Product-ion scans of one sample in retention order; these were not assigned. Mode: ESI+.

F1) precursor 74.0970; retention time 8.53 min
{[74.097,100%] [56.050,15%] [57.034,7%] [57.045,2%] [57.070,1%]}

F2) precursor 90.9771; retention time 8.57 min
{[73.085,100%] [65.039,7%] [85.069,6%] [71.069,5%] [55.017,5%] [57.992,5%] [70.950,5%]}

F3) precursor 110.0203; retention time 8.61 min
{[87.004,100%] [77.999,48%] [110.020,5%] [82.065,5%] [96.009,5%] [72.937,4%] [90.948,3%] [69.045,2%]}

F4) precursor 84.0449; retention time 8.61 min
{[84.045,100%] [56.050,31%] [67.055,3%] [53.003,2%] [55.055,1%]}

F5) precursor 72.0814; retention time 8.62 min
{[72.081,100%] [55.055,25%] [57.058,8%] [55.018,3%] [56.050,2%] [53.039,1%] [70.066,1%]}

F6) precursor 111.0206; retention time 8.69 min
{[88.005,100%] [97.010,21%] [78.999,12%] [83.061,5%] [111.020,4%] [56.965,3%] [79.018,3%] [60.045,2%] [94.029,2%] [68.050,2%]}

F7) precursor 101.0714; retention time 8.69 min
{[59.061,100%] [55.055,13%] [101.071,11%] [60.045,10%]}

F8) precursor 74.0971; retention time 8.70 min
{[74.097,100%] [56.050,17%] [57.034,8%] [57.045,3%] [57.071,1%]}

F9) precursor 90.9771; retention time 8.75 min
{[73.085,100%] [65.039,8%] [71.069,6%]}

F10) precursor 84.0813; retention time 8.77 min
{[84.081,100%] [56.050,47%] [55.055,1%] [57.071,1%] [71.905,1%]}

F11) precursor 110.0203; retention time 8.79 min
{[87.004,100%] [77.999,47%] [110.020,6%] [82.066,6%] [90.948,3%] [96.010,3%] [69.045,3%] [72.938,2%] [99.014,2%] [92.050,2%]}

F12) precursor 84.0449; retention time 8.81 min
{[84.045,100%] [56.050,33%] [67.055,1%] [53.003,1%]}

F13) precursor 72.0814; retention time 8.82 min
{[72.081,100%] [55.055,27%] [57.058,8%] [55.018,3%] [56.050,1%] [53.039,1%] [70.066,1%]}

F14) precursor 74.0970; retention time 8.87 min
{[74.097,100%] [56.050,19%] [57.034,10%] [57.045,4%] [57.071,1%]}

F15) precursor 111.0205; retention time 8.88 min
{[88.005,100%] [97.010,25%] [78.999,13%] [111.020,6%] [83.061,4%]}

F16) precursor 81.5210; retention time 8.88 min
{[79.055,100%] [54.035,63%] [56.965,57%] [53.039,34%] [71.098,17%]}

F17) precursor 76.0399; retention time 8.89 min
{[58.066,100%] [76.040,95%] [58.029,30%] [56.050,3%] [50.451,2%] [57.957,2%] [65.573,2%]}

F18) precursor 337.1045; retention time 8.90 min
{[337.103,100%] [64.978,14%] [95.086,4%] [73.042,2%]}

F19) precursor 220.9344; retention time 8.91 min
{[90.977,100%] [91.054,4%] [105.070,4%] [67.055,4%] [119.085,3%] [161.133,3%] [80.948,3%] [95.086,3%] [177.048,3%] [149.023,3%] [69.070,3%] [57.070,3%] [175.147,3%] [109.065,2%] [81.901,2%] [186.038,2%] [156.888,2%] [71.949,2%] [199.116,2%]}

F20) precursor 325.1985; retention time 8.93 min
{[325.198,100%] [127.037,4%] [69.070,4%] [115.086,3%] [70.066,3%] [67.055,3%] [62.982,3%] [258.829,3%] [84.921,3%] [252.921,3%] [214.078,2%] [61.036,2%] [90.095,2%]}

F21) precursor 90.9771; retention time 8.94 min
{[73.085,100%] [65.039,6%] [72.081,3%] [61.905,3%]}

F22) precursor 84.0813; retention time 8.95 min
{[84.081,100%] [56.050,45%] [55.055,2%] [67.055,1%]}

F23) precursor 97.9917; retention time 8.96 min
{[56.965,100%] [70.066,41%] [56.050,8%] [55.055,7%] [80.050,6%] [57.045,3%] [55.018,3%]}

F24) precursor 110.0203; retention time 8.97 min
{[87.004,100%] [77.999,51%] [82.066,7%] [110.020,5%] [72.938,5%] [69.045,4%] [96.010,3%] [90.948,3%] [69.918,3%]}

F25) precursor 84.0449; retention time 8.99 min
{[84.045,100%] [56.050,31%] [67.055,2%] [53.003,1%] [55.055,1%]}

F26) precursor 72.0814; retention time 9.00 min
{[72.081,100%] [55.055,29%] [57.058,9%] [55.019,4%] [56.050,2%] [53.039,2%] [69.883,1%] [70.066,1%]}

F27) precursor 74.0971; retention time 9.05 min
{[74.097,100%] [56.050,23%] [57.034,11%] [57.045,5%] [57.070,1%] [70.085,1%]}

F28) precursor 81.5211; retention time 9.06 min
{[79.055,100%] [54.035,98%] [56.965,75%] [53.039,41%] [55.055,12%]}

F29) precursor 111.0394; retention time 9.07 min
{[88.005,100%] [97.010,21%] [78.999,11%] [83.061,3%]}

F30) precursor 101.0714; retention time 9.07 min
{[59.061,100%] [55.055,17%] [60.045,11%] [101.071,10%] [56.050,4%]}

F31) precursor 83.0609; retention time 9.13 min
{[83.061,100%] [55.055,4%] [55.966,3%]}

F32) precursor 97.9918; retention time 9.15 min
{[56.965,100%] [70.066,34%] [56.050,10%] [55.055,5%] [80.050,4%] [57.045,3%]}

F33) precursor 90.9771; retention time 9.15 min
{[73.085,100%] [65.039,12%] [71.069,5%] [84.883,3%]}

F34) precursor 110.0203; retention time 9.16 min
{[87.004,100%] [77.999,47%] [110.020,9%] [82.065,6%] [90.948,4%] [72.937,4%] [96.010,3%] [69.045,3%] [92.050,3%] [89.008,2%]}

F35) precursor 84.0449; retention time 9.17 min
{[84.045,100%] [56.050,34%] [55.055,1%] [53.003,1%] [67.055,1%]}

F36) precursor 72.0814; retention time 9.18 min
{[72.081,100%] [55.055,32%] [57.058,9%] [55.019,4%] [56.050,2%] [53.039,1%] [70.066,1%]}

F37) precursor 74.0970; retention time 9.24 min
{[74.097,100%] [56.050,24%] [57.034,13%] [57.045,6%] [57.071,1%] [70.066,1%]}

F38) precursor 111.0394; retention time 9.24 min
{[88.005,100%] [97.010,21%] [78.999,13%] [83.061,3%]}

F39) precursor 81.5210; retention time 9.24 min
{[79.055,100%] [54.034,76%] [53.039,61%] [56.965,51%] [53.003,14%]}

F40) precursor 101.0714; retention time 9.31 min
{[59.061,100%] [60.045,15%] [55.055,15%] [101.071,12%] [56.050,4%] [57.053,2%]}

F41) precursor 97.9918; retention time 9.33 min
{[56.965,100%] [70.066,49%] [56.050,12%] [55.055,9%] [57.045,8%] [80.050,4%] [53.039,3%] [69.034,3%] [70.029,2%] [55.018,2%]}

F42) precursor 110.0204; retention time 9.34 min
{[87.004,100%] [77.999,53%] [110.020,9%] [82.066,7%] [69.045,4%] [90.948,4%] [72.938,3%] [96.010,3%] [98.014,3%] [93.045,2%] [92.050,2%] [74.998,2%] [68.994,2%] [90.008,2%]}

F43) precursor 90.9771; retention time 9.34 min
{[73.085,100%] [65.039,19%] [71.069,3%] [66.009,3%] [85.948,3%]}

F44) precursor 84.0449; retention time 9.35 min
{[84.045,100%] [56.050,33%] [67.055,2%] [55.055,2%]}

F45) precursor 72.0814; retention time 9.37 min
{[72.081,100%] [55.055,33%] [57.058,9%] [55.019,4%] [56.050,2%] [53.039,2%] [70.066,1%]}

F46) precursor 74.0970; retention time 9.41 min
{[74.097,100%] [56.050,26%] [57.034,12%] [57.045,6%] [57.071,1%]}

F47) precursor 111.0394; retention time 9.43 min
{[88.005,100%] [97.010,22%] [78.999,12%] [83.061,2%]}

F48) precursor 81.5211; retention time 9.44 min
{[79.055,100%] [54.034,62%] [53.039,23%] [56.966,16%] [67.042,13%] [62.959,10%] [77.088,8%]}

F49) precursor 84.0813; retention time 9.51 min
{[84.081,100%] [56.050,43%] [67.055,2%] [71.073,1%]}

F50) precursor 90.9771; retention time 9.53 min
{[73.084,100%] [65.039,20%] [73.078,15%] [71.069,6%]}

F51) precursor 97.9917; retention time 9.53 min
{[56.965,100%] [70.066,52%] [56.050,15%] [55.055,13%] [80.050,10%] [57.045,5%] [81.070,5%] [70.029,5%] [55.019,4%] [53.039,2%]}

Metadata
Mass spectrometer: Q Exactive Plus
Sample: run type: blank
Project: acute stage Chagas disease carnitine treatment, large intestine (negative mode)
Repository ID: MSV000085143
